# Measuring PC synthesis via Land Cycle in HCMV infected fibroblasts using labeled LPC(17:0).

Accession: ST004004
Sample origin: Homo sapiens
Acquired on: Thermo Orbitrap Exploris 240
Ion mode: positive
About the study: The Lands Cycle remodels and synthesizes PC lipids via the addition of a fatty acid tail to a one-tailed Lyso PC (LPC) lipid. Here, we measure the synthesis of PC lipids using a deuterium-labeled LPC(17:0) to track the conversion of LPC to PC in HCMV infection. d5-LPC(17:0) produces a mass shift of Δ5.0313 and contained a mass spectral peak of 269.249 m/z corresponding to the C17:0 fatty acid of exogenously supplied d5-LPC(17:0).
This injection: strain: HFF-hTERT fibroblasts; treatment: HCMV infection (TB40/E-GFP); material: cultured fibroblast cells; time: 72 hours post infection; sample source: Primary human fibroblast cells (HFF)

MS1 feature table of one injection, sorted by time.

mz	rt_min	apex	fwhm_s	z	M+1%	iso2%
839.760	14.60	4.1e4	4	-	-	-
919.850	14.60	4.1e4	7	-	-	-
834.805	14.61	6.1e4	4	-	-	-
443.185	14.61	4.6e4	63	-	-	-
878.816	14.62	7.7e4	30	-	-	-
499.436	14.62	4.5e4	127	-	-	-
613.515	14.64	4.7e4	56	-	-	-
399.338	14.67	4.7e4	35	-	-	-
401.184	14.67	4.6e4	12	-	-	-
536.337	14.67	4.6e4	117	-	-	-
838.785	14.67	4.6e4	112	-	-	-
860.821	14.69	5.7e4	4	-	-	-
1462.900	14.71	1.2e5	4	2	138	-
906.898	14.71	5.7e4	3	-	-	-
827.761	14.71	5.1e4	4	-	-	-
822.805	14.71	4.5e4	4	-	-	-
1263.186	14.72	7.3e4	4	1	89	46
364.160	14.75	4.2e4	56	-	-	-
947.882	14.78	5.0e4	26	-	-	-
835.238	14.80	5.3e4	63	-	-	-
1020.989	14.80	4.1e4	4	-	-	-
1499.409	14.82	7.6e4	4	2	124	-
594.359	14.83	4.2e4	39	-	-	-
904.832	14.86	9.9e4	61	-	-	-
815.761	14.87	1.2e5	5	1	55	-
894.899	14.88	9.6e4	5	1	76	-
810.805	14.88	8.9e4	5	1	68	-
1073.019	14.88	4.7e4	7	-	-	-
836.821	14.90	2.8e5	4	1	59	20
369.351	14.90	1.7e5	6	1	31	-
841.776	14.90	1.6e5	4	1	61	-
906.899	14.90	4.2e4	4	-	-	-
920.914	14.91	2.4e5	4	1	60	18
1536.422	14.91	6.5e4	6	2	132	-
1573.429	14.99	6.7e4	4	2	121	-
546.360	15.06	7.6e4	16	-	-	-
878.814	15.06	6.7e4	4	-	-	-
970.878	15.06	4.2e4	38	-	-	-
465.268	15.06	4.1e4	19	-	-	-
613.515	15.08	6.1e4	16	-	-	-
